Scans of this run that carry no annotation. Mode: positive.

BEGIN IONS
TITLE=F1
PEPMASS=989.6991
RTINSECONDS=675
158.9658 1
226.9547 4
362.9294 1
379.9254 1
430.9218 2
679.4700 1
737.5185 2
989.7006 100
END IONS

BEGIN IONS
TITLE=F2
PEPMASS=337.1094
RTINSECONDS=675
135.0052 3
335.1862 11
337.1096 100
END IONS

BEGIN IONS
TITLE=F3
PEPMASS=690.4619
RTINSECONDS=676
226.9557 3
667.4648 97
667.7990 100
668.1328 64
668.4677 32
668.8026 14
669.1369 4
END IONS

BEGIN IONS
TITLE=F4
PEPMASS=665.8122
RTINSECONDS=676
117.0916 20
226.9551 30
380.2502 23
389.2553 34
409.2734 35
438.2934 42
438.8009 21
447.2990 38
467.3227 24
496.3384 36
496.8393 23
505.3412 37
525.3597 24
563.3799 35
621.4281 24
662.5776 21
662.8004 24
663.4721 100
END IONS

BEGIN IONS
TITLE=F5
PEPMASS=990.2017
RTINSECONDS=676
99.0810 1
186.1252 1
226.9539 2
265.9704 1
362.9249 1
379.9215 1
430.9152 1
447.9046 1
563.3786 1
737.5038 1
795.5468 1
988.6966 1
990.2019 100
END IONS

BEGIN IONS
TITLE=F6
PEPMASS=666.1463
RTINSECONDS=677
226.9545 40
380.2497 33
389.2552 30
409.2758 40
409.7741 24
438.2952 48
438.7992 21
447.2961 38
467.3133 40
467.8144 25
496.3373 21
496.8343 22
505.3409 37
525.3571 24
563.3818 19
621.4243 31
663.1351 25
663.4696 100
664.4749 45
END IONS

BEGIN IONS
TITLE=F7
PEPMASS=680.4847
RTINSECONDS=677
117.0921 5
158.9665 4
226.9574 2
337.0436 2
337.1085 56
338.1116 9
342.2268 2
365.1410 100
366.1449 17
367.1458 2
389.2557 5
409.2695 3
409.7794 2
438.2974 5
447.2950 4
448.3011 2
467.3105 4
467.8173 3
505.3405 6
525.8687 2
554.3811 4
563.3814 7
564.3856 3
621.4247 6
622.4238 3
677.1307 6
677.4644 12
677.8007 4
678.1329 3
678.4533 3
END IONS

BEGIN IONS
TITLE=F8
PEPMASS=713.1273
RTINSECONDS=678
158.9641 3
226.9545 8
399.2216 4
401.2306 6
445.2909 3
667.3682 2
667.4652 97
667.7013 4
667.7979 100
668.0583 2
668.1327 56
668.4688 33
668.8056 7
669.1370 3
669.4483 3
682.1996 2
686.8140 4
687.1387 3
687.4887 4
691.8065 3
692.9653 6
693.2141 6
693.4662 5
693.7177 2
709.4935 2
710.1450 4
710.4857 4
710.6513 3
710.8196 45
710.9698 2
711.1554 47
711.2343 3
711.4894 37
711.5782 6
END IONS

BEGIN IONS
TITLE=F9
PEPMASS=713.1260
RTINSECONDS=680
158.9666 4
226.9539 4
399.2193 3
401.2357 9
402.2408 3
667.4629 100
667.5667 3
667.6868 3
667.7991 84
668.1334 51
668.4650 28
668.7997 9
669.1361 2
686.8073 6
687.1443 5
687.4806 8
687.8257 2
692.9642 6
693.2188 6
693.4699 5
693.9789 2
710.1482 4
710.4818 5
710.8164 44
711.1529 52
711.2408 3
711.4886 32
711.5810 5
END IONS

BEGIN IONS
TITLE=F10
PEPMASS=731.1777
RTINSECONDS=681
158.9680 2
226.9530 7
265.9684 2
667.4651 6
667.7971 6
668.1286 2
685.4407 4
686.2961 2
686.4484 100
686.8197 2
687.4503 60
688.4559 12
689.4586 3
710.8195 2
711.1521 3
727.4559 2
727.5523 2
728.5345 2
729.4976 5
731.1743 33
END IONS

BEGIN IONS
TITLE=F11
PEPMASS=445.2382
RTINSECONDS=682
90.9774 5
107.9677 3
158.9654 7
175.0356 3
179.0698 6
180.0773 2
259.0375 4
315.0996 9
333.1172 3
389.1749 13
390.1773 3
442.4408 3
443.3395 100
443.4517 2
445.2372 30
END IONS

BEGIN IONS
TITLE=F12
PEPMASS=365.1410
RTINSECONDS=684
90.9778 54
105.0362 4
158.9658 36
161.0216 2
226.9561 15
243.1028 7
363.1823 3
363.2180 3
365.1414 100
END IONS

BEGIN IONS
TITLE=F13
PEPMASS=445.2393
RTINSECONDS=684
90.9778 4
107.9684 4
158.9664 3
175.0385 2
177.0340 2
179.0691 8
259.0348 4
277.0469 2
315.1037 6
333.1140 7
343.1733 4
345.1880 2
389.1769 12
442.4452 5
443.2388 3
443.3402 100
443.4525 3
445.2379 21
END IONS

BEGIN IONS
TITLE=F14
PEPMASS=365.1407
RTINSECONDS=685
90.9773 55
105.0336 3
158.9671 32
226.9544 11
243.1027 5
244.1084 2
349.2028 2
363.1822 2
363.2139 3
365.1416 100
END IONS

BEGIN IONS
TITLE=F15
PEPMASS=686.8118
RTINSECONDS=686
226.9533 1
438.2920 1
438.7966 1
583.4006 1
621.4272 1
667.4632 16
667.7991 18
668.1306 11
668.4683 5
668.7935 1
669.1378 1
683.4482 1
684.4108 1
686.8114 100
END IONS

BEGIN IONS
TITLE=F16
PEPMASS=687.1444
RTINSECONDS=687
226.9573 1
389.2529 1
438.2960 1
467.8138 1
667.4641 13
667.7966 12
668.1342 7
668.4629 2
668.8012 1
679.4861 1
683.9238 1
685.4444 8
685.5515 1
685.6297 1
687.1451 100
END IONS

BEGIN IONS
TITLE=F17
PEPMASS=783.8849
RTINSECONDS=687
158.9648 2
226.9565 4
243.9488 1
265.9659 2
438.2968 1
467.3118 1
496.3305 1
525.3605 1
667.4644 2
701.5056 1
716.5356 1
717.5346 1
764.2098 2
764.5400 3
764.8625 2
765.5270 2
778.6326 1
779.5293 1
779.8679 7
780.0886 1
780.2046 21
780.5413 14
780.6310 1
780.8759 6
781.2155 4
781.5146 2
781.8039 1
781.8695 2
782.0638 2
782.1849 2
783.8834 100
END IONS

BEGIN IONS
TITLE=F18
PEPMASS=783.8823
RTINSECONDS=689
226.9561 6
265.9658 1
467.3152 1
525.8679 1
701.5117 2
716.5020 1
764.0366 1
764.1879 2
764.5300 4
764.8659 3
765.1948 4
765.5268 1
765.8644 1
768.7194 1
779.5593 1
779.8691 7
780.2061 18
780.5439 11
780.8767 5
781.2009 2
781.5239 2
781.6186 1
781.8534 1
782.1800 1
782.2984 1
783.8837 100
END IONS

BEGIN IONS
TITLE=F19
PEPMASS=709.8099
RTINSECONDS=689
226.9544 4
265.9649 2
365.1402 39
366.1449 8
667.4597 6
667.8036 5
668.1237 2
686.1391 13
686.4731 10
686.8104 100
686.9807 2
687.1452 91
687.4796 65
687.8131 32
688.1441 8
688.4810 6
706.4822 3
706.7399 2
707.4888 19
707.7257 18
707.9745 13
708.2252 9
END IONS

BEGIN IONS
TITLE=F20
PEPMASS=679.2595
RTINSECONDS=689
135.0036 2
158.9640 2
175.1362 2
186.1295 3
226.9560 6
270.9822 2
337.1097 43
338.1116 10
351.2295 3
365.1397 100
366.1440 19
367.1458 3
380.2508 5
380.7518 3
389.2581 3
409.2701 5
409.7720 3
438.2923 6
447.2990 5
467.3160 5
467.8176 4
496.3356 3
505.3448 3
525.3566 3
563.3798 2
621.4212 2
659.9496 3
660.1918 6
676.5346 2
676.7978 24
677.1309 32
677.4634 22
677.5383 3
677.6002 2
END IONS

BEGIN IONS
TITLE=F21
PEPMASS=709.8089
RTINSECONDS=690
226.9498 2
365.1400 26
366.1435 8
667.4606 3
667.8002 4
668.1266 2
686.1391 7
686.4764 6
686.8090 90
687.1439 100
687.4789 64
687.8156 30
688.1466 13
688.4775 4
706.1579 2
706.4822 2
707.4887 14
707.7235 10
707.9797 10
708.2244 5
END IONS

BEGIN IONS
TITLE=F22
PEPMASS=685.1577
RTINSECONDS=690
226.9536 15
380.2527 17
438.2933 14
447.2941 19
467.3175 36
467.8049 20
496.8390 14
505.3426 15
621.4269 14
667.4619 100
667.7973 69
668.1273 25
681.5703 31
681.9587 51
682.2111 57
682.4656 58
682.5800 32
682.7090 38
682.9679 17
683.4331 26
END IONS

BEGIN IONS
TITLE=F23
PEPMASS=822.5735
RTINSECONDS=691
158.9664 2
226.9535 7
265.9694 2
362.9373 2
687.1378 3
779.8735 4
780.2029 2
780.5496 2
788.2945 2
806.5444 1
810.0311 2
810.3026 2
818.8892 2
819.5594 1
819.8841 2
820.5484 3
821.0447 4
822.5760 100
END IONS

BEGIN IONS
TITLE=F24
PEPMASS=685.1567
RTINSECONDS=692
380.2518 29
438.2826 29
447.2983 52
467.3149 48
467.8104 32
496.3354 41
505.3424 35
525.8572 29
563.3755 36
621.4178 28
667.4647 86
667.7967 80
679.4615 52
680.4672 26
681.5693 100
681.9520 76
682.1406 35
682.2054 86
682.4591 96
682.5815 71
682.7053 51
682.9554 38
683.4421 39
END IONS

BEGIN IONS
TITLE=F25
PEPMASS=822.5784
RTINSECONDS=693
158.9656 4
226.9526 10
265.9635 2
273.1928 2
525.3532 2
687.1465 4
687.4728 2
701.5187 2
764.8581 2
765.1996 2
777.5140 2
779.8775 3
783.5576 2
783.8929 2
798.8898 2
802.5430 2
810.3221 2
810.5398 3
819.0178 2
819.2186 2
819.5648 4
819.9112 3
821.0422 3
822.5776 100
END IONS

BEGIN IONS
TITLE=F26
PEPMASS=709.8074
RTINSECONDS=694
365.1393 12
366.1419 3
686.4822 2
686.6899 2
686.8094 94
687.1449 100
687.4792 66
687.8140 32
688.1506 12
688.4818 3
696.7154 2
706.4880 3
707.4874 7
707.7234 5
707.9789 5
708.2247 3
END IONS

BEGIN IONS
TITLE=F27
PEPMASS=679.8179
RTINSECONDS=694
117.0927 3
157.1047 3
158.9655 3
226.9543 6
233.1773 3
270.9832 4
313.2023 2
337.1077 43
338.1112 12
351.2290 4
365.1399 100
366.1445 19
367.1468 4
371.2435 2
380.2502 7
380.7448 3
389.2553 4
409.2710 6
409.7745 3
429.2875 3
438.2924 9
447.2977 6
467.3126 8
467.8159 2
496.3352 4
496.8381 3
505.3368 3
525.3595 4
554.3806 5
583.3957 3
621.4250 3
661.4468 2
676.7910 8
677.1241 7
677.4537 6
677.7964 3
END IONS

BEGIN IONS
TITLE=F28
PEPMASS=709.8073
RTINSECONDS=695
365.1385 9
366.1433 3
686.4755 2
686.8099 100
687.1437 100
687.4788 69
687.8128 38
688.1475 16
688.4844 3
706.1542 2
706.4833 3
706.8251 2
707.4905 7
707.7248 7
707.9786 5
708.2224 3
END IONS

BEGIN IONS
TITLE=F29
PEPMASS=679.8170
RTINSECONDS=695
117.0931 4
157.1056 4
158.9634 3
186.1275 3
226.9530 5
270.9792 3
337.1079 54
338.1111 8
351.2300 7
365.1399 100
366.1418 20
367.1423 4
380.2487 9
389.2597 5
409.2716 13
409.7726 7
429.2849 3
438.2931 10
438.7898 6
447.2964 10
467.3119 7
467.8140 6
496.3349 9
496.8321 3
505.3396 6
525.3559 5
525.8579 3
583.3970 4
612.9161 4
659.9474 4
676.8005 4
677.1301 5
677.4526 5
677.8048 3
677.9398 4
678.2041 4
END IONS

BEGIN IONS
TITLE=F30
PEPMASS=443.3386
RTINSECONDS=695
90.9775 7
129.9895 4
158.9661 4
179.0700 6
259.0383 5
315.0997 5
333.1104 5
389.1772 5
441.3243 5
443.3379 100
END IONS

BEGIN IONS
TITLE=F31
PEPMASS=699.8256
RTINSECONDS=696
90.9765 11
117.0920 9
157.1050 6
158.9644 25
175.1361 4
226.9535 100
233.1755 4
294.9430 5
362.9284 17
380.2508 6
389.2520 10
409.2716 6
409.7740 6
438.2939 10
438.7934 4
447.2968 13
448.3035 6
467.3103 6
467.8185 5
496.3308 6
505.3404 9
554.3808 5
563.3754 13
564.3904 5
621.4213 13
679.4630 16
685.4564 5
685.7144 5
685.9653 6
696.4743 32
696.7230 31
696.8087 12
696.9656 27
697.1339 6
697.2203 12
697.4705 11
END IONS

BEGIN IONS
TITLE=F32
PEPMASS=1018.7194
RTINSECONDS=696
158.9657 3
226.9537 6
227.9597 2
265.9638 2
362.9224 2
430.9185 2
474.9382 2
1018.7168 100
END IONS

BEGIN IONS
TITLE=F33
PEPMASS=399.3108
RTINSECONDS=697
90.9742 3
129.9883 17
397.2978 2
399.3117 100
END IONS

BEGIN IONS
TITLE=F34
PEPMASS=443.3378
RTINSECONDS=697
90.9762 5
129.9877 4
158.9652 4
179.0663 5
265.9648 3
315.0976 3
343.1669 3
389.1794 6
441.3257 4
443.3373 100
END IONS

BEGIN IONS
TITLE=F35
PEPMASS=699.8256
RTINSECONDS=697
90.9769 7
117.0928 8
157.1052 5
158.9657 30
175.1347 7
226.9531 100
227.9590 5
294.9404 7
313.1981 4
362.9298 13
380.2507 6
389.2530 9
409.2711 5
409.7720 5
430.9184 4
438.2930 9
447.2972 10
467.3125 6
467.8152 6
505.3386 10
563.3807 8
621.4219 13
622.4257 5
679.4681 14
680.4619 6
685.4548 5
685.7045 5
685.9588 6
696.1378 11
696.4686 28
696.7178 31
696.8080 13
696.9703 27
697.1418 12
697.2224 16
697.4735 14
END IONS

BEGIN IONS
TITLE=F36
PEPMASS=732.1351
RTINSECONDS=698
158.9626 3
226.9530 24
265.9657 5
362.9310 3
662.4419 2
663.4675 2
686.8110 84
687.1425 100
687.4750 60
687.8087 26
688.1486 12
688.4765 3
696.7256 3
696.9676 4
705.4792 3
705.8220 5
706.1532 10
706.4935 9
706.8229 5
718.7288 3
718.9727 2
729.3976 2
729.4898 13
729.7344 6
729.8267 2
729.9933 10
730.1600 35
730.2352 6
730.4977 48
END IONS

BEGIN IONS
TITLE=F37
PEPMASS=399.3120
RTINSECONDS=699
90.9768 6
129.9882 12
197.9800 2
399.3118 100
END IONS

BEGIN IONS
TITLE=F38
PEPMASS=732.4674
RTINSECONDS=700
158.9659 6
226.9545 24
265.9641 5
294.9396 4
362.9287 2
430.9161 3
686.8096 94
686.9543 2
687.1441 100
687.4786 60
687.8121 29
688.0894 3
688.1468 14
688.4785 3
689.5104 2
696.7330 2
696.9747 2
705.8188 2
706.1560 12
706.4907 18
706.8253 11
707.1606 7
718.4868 4
718.7314 4
718.9827 3
729.4922 7
729.7441 5
729.9857 8
730.0670 3
730.1660 37
730.2488 4
730.4340 5
730.4994 52
730.6863 3
730.7411 4
730.8340 42
END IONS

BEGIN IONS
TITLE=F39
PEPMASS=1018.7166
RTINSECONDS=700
90.9769 2
226.9539 5
265.9749 2
294.9485 2
337.1064 2
362.9279 2
401.9416 2
430.9109 2
1016.7357 1
1018.7192 100
END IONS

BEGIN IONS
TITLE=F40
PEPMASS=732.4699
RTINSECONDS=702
90.9788 3
129.9888 3
158.9672 6
226.9531 30
362.9332 4
662.4579 3
663.4664 3
686.7305 4
686.8091 100
687.0698 6
687.1430 95
687.4789 69
687.8120 31
688.1449 17
689.5233 4
690.5262 3
696.4643 3
696.7177 4
696.9675 4
697.2121 3
706.1533 24
706.4874 22
706.8300 17
707.1603 11
707.4937 5
718.7366 6
729.3019 3
729.4935 11
729.7375 11
729.9861 12
730.1637 39
730.2522 7
730.3096 4
730.4954 44
730.7248 3
730.8314 32
END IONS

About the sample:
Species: Homo sapiens
Acquired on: impact
Material: Stool
Method: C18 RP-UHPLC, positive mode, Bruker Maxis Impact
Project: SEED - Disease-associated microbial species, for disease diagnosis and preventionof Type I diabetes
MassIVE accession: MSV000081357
